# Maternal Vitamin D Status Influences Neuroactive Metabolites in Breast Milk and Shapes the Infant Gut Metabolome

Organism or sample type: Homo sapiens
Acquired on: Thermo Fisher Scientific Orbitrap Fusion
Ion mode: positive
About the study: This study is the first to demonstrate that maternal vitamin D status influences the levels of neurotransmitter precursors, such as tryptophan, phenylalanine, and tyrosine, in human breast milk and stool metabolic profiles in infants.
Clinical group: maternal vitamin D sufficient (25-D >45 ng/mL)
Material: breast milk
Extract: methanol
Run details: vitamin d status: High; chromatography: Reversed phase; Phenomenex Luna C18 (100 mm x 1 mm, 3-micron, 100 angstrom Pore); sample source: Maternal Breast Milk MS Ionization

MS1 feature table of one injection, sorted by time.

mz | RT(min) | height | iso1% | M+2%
369.2118 | 12.76 | 1.6e4 | - | -
548.2907 | 12.76 | 1.4e4 | - | -
202.1258 | 12.76 | 1.6e4 | - | -
371.2887 | 12.77 | 1.7e4 | - | -
325.1129 | 12.78 | 6.8e4 | - | -
343.1235 | 12.78 | 6.1e4 | - | -
220.5385 | 12.78 | 3.9e4 | - | -
163.0601 | 12.78 | 2.3e4 | - | -
221.5363 | 12.78 | 1.7e4 | - | -
399.2585 | 12.79 | 4.4e4 | 24 | -
444.3163 | 12.79 | 2.6e4 | 25 | -
416.2851 | 12.80 | 5.2e4 | 21 | -
371.3007 | 12.82 | 9.0e4 | 21 | -
534.3476 | 12.83 | 2.5e4 | - | -
517.3211 | 12.84 | 2.2e4 | - | -
372.3037 | 12.87 | 2.0e4 | - | -
635.3836 | 12.87 | 2.4e4 | - | -
270.0422 | 12.87 | 1.6e4 | - | -
363.2534 | 12.87 | 1.5e4 | - | -
318.1960 | 12.88 | 5.3e4 | 44 | -
371.2869 | 12.88 | 1.4e4 | - | -
172.1332 | 12.89 | 1.9e4 | - | -
371.3492 | 12.90 | 1.3e4 | - | -
177.1274 | 12.90 | 1.7e4 | - | -
180.0672 | 12.90 | 1.4e4 | - | -
371.3000 | 12.92 | 8.8e4 | - | -
185.1172 | 12.93 | 1.4e4 | - | -
371.4011 | 12.93 | 1.5e4 | - | -
165.9828 | 12.96 | 1.3e4 | - | -
185.0809 | 12.96 | 6.0e4 | 11 | -
325.0243 | 12.96 | 2.7e4 | - | -
371.3666 | 12.96 | 2.3e4 | - | -
323.0536 | 12.96 | 2.0e4 | - | -
139.0754 | 12.97 | 5.6e4 | - | -
443.2846 | 12.97 | 3.5e4 | - | -
488.3423 | 12.97 | 1.7e4 | 34 | -
280.0267 | 12.97 | 1.6e4 | - | -
460.3111 | 12.98 | 4.0e4 | 23 | -
325.2220 | 12.98 | 2.3e4 | - | -
370.2798 | 12.98 | 1.7e4 | - | -
371.2274 | 13.01 | 2.1e4 | - | -
340.2092 | 13.03 | 3.7e4 | 37 | -
348.7223 | 13.03 | 1.6e4 | - | -
371.2648 | 13.03 | 2.1e4 | - | -
578.3736 | 13.04 | 1.4e4 | - | -
561.3472 | 13.04 | 1.4e4 | - | -
371.3006 | 13.06 | 9.1e4 | - | -
371.4012 | 13.09 | 1.5e4 | - | -
371.2621 | 13.10 | 1.7e4 | - | -
185.1172 | 13.10 | 1.5e4 | - | -
442.0399 | 13.11 | 1.3e4 | - | -
371.3007 | 13.16 | 9.4e4 | 19 | -
369.2484 | 13.16 | 3.0e4 | - | -
362.2226 | 13.17 | 2.6e4 | - | -
370.7353 | 13.17 | 1.6e4 | - | -
371.3442 | 13.17 | 1.5e4 | - | -
545.3160 | 13.18 | 1.3e4 | - | -
504.3372 | 13.20 | 4.1e4 | 26 | -
487.3107 | 13.20 | 3.3e4 | - | -
386.2746 | 13.20 | 2.7e4 | - | -
532.3685 | 13.20 | 1.9e4 | - | -
414.3058 | 13.20 | 1.4e4 | - | -
371.2268 | 13.22 | 2.2e4 | - | -
232.1695 | 13.22 | 1.4e4 | - | -
274.0379 | 13.23 | 1.5e4 | - | -
149.0709 | 13.27 | 1.4e4 | - | -
567.3287 | 13.28 | 1.6e4 | - | -
371.2868 | 13.29 | 1.7e4 | - | -
219.0991 | 13.30 | 2.3e4 | - | -
267.1590 | 13.30 | 2.2e4 | - | -
384.2350 | 13.30 | 1.3e4 | - | -
147.0804 | 13.32 | 7.4e4 | - | -
239.1641 | 13.33 | 2.0e4 | - | -
548.3634 | 13.34 | 3.5e4 | - | -
296.2431 | 13.34 | 2.7e4 | - | -
257.1747 | 13.34 | 1.9e4 | - | -
179.1067 | 13.35 | 7.5e4 | - | -
273.1672 | 13.35 | 3.6e4 | 16 | -
171.1016 | 13.35 | 1.5e4 | - | -
371.3007 | 13.36 | 8.8e4 | - | -
589.3419 | 13.36 | 1.4e4 | - | -
413.2743 | 13.39 | 3.1e4 | 27 | -
531.3369 | 13.39 | 3.1e4 | 32 | -
576.3944 | 13.39 | 1.7e4 | - | -
371.4020 | 13.39 | 1.5e4 | - | -
430.3007 | 13.41 | 3.0e4 | 29 | -
114.0734 | 13.41 | 3.5e4 | - | -
371.3406 | 13.42 | 2.3e4 | - | -
458.3319 | 13.42 | 1.4e4 | - | -
165.9829 | 13.46 | 1.6e4 | - | -
128.1070 | 13.50 | 1.0e5 | - | -
592.3891 | 13.51 | 2.8e4 | 31 | -
185.1171 | 13.51 | 1.6e4 | - | -
295.2114 | 13.53 | 1.6e4 | - | -
575.3629 | 13.54 | 2.4e4 | 33 | -
131.0856 | 13.55 | 1.4e4 | - | -
371.3493 | 13.55 | 1.4e4 | - | -
207.1591 | 13.57 | 1.4e4 | - | -
457.3003 | 13.59 | 2.5e4 | - | -
157.1336 | 13.59 | 1.3e4 | - | -
474.3267 | 13.60 | 3.0e4 | - | -
239.0890 | 13.61 | 2.5e4 | - | -
217.1071 | 13.62 | 6.1e4 | 13 | -
146.9613 | 13.63 | 3.5e4 | - | -
371.4015 | 13.67 | 1.5e4 | - | -
619.3887 | 13.67 | 2.0e4 | 29 | -
371.3653 | 13.69 | 1.9e4 | - | -
277.1281 | 13.70 | 3.1e4 | - | -
636.4153 | 13.70 | 2.6e4 | - | -
294.1546 | 13.70 | 1.6e4 | - | -
371.2651 | 13.72 | 1.8e4 | - | -
149.0961 | 13.72 | 1.3e4 | - | -
254.1476 | 13.73 | 2.0e4 | - | -
259.1176 | 13.73 | 1.9e4 | - | -
201.9757 | 13.73 | 1.6e4 | - | -
191.0914 | 13.73 | 1.4e4 | - | -
371.3008 | 13.73 | 9.0e4 | - | -
173.0808 | 13.73 | 1.6e4 | - | -
212.1281 | 13.74 | 2.0e4 | - | -
195.1016 | 13.75 | 5.1e4 | 16 | -
518.3528 | 13.75 | 2.6e4 | - | -
165.0481 | 13.76 | 2.9e4 | - | -
501.3264 | 13.78 | 2.6e4 | - | -
117.0699 | 13.80 | 5.6e4 | 13 | -
371.3671 | 13.81 | 2.1e4 | - | -
332.2117 | 13.81 | 1.6e4 | - | -
371.3446 | 13.82 | 2.0e4 | - | -
372.3037 | 13.83 | 1.7e4 | - | -
243.0876 | 13.87 | 2.6e4 | - | -
371.2273 | 13.88 | 1.9e4 | - | -
371.3613 | 13.89 | 1.6e4 | - | -
287.2329 | 13.93 | 5.1e4 | 21 | 11
545.3525 | 13.93 | 2.5e4 | 31 | -
562.3788 | 13.94 | 2.6e4 | 42 | -
371.3520 | 13.94 | 1.3e4 | - | -
354.2248 | 13.94 | 1.3e4 | - | -
185.1148 | 13.99 | 2.0e4 | - | -
211.0965 | 14.00 | 2.2e4 | - | -
371.4032 | 14.00 | 1.3e4 | - | -
130.1227 | 14.00 | 1.0e5 | 8 | -
283.0501 | 14.00 | 2.6e4 | - | -
284.0579 | 14.01 | 3.0e4 | - | -
286.0583 | 14.01 | 2.3e4 | - | -
371.3666 | 14.01 | 1.7e4 | - | -
107.0704 | 14.01 | 1.5e4 | - | -
142.1226 | 14.01 | 1.3e4 | - | -
371.2861 | 14.02 | 1.4e4 | - | -
606.4049 | 14.03 | 2.5e4 | 32 | -
371.2891 | 14.03 | 1.4e4 | - | -
219.1379 | 14.04 | 5.7e4 | 16 | -
589.3784 | 14.04 | 2.4e4 | - | -
427.2897 | 14.05 | 1.3e4 | - | -
185.1172 | 14.08 | 1.4e4 | - | -
371.3007 | 14.09 | 1.1e5 | 19 | -
371.3655 | 14.09 | 1.8e4 | - | -
223.1329 | 14.16 | 3.8e4 | 19 | -
371.2651 | 14.17 | 2.1e4 | - | -
277.0359 | 14.17 | 1.8e4 | - | -
275.0388 | 14.19 | 2.9e4 | - | -
165.0910 | 14.20 | 3.6e4 | 12 | -
171.1016 | 14.20 | 1.4e4 | - | -
371.3404 | 14.21 | 2.6e4 | - | -
633.4045 | 14.21 | 2.0e4 | 40 | -
253.1070 | 14.21 | 1.5e4 | - | -
271.1176 | 14.21 | 2.8e4 | - | -
471.3159 | 14.21 | 1.4e4 | - | -
372.3037 | 14.24 | 2.0e4 | - | -
488.3423 | 14.24 | 1.8e4 | 31 | -
371.3642 | 14.25 | 2.1e4 | - | -
306.0810 | 14.26 | 6.5e4 | 18 | 65
235.1328 | 14.27 | 1.3e4 | - | -
371.3535 | 14.28 | 1.3e4 | - | -
163.0390 | 14.29 | 1.6e4 | - | -
339.2195 | 14.30 | 2.3e4 | 43 | -
371.3007 | 14.33 | 9.3e4 | 20 | -
371.4011 | 14.33 | 1.5e4 | - | -
371.2647 | 14.37 | 2.2e4 | - | -
371.3443 | 14.37 | 2.1e4 | - | -
372.3024 | 14.38 | 1.8e4 | - | -
361.2329 | 14.39 | 1.7e4 | - | -
515.3419 | 14.40 | 1.6e4 | - | -
369.3188 | 14.41 | 1.8e4 | - | -
532.3686 | 14.41 | 1.6e4 | - | -
371.2275 | 14.43 | 2.1e4 | - | -
201.9757 | 14.43 | 1.5e4 | - | -
354.2851 | 14.45 | 4.8e4 | 19 | -
326.2536 | 14.45 | 1.5e4 | - | -
286.1649 | 14.46 | 1.5e4 | - | -
198.1489 | 14.47 | 3.2e4 | - | -
165.9829 | 14.47 | 1.7e4 | - | -
371.3008 | 14.48 | 8.6e4 | 21 | -
331.2090 | 14.48 | 4.9e4 | 17 | -
207.1240 | 14.48 | 2.5e4 | - | -
371.3034 | 14.48 | 5.8e4 | 31 | -
576.3945 | 14.48 | 2.0e4 | - | -
559.3679 | 14.50 | 1.8e4 | - | -
371.4016 | 14.50 | 1.4e4 | - | -
371.3648 | 14.53 | 2.2e4 | - | -
371.2628 | 14.54 | 1.8e4 | - | -
603.3939 | 14.55 | 1.6e4 | - | -
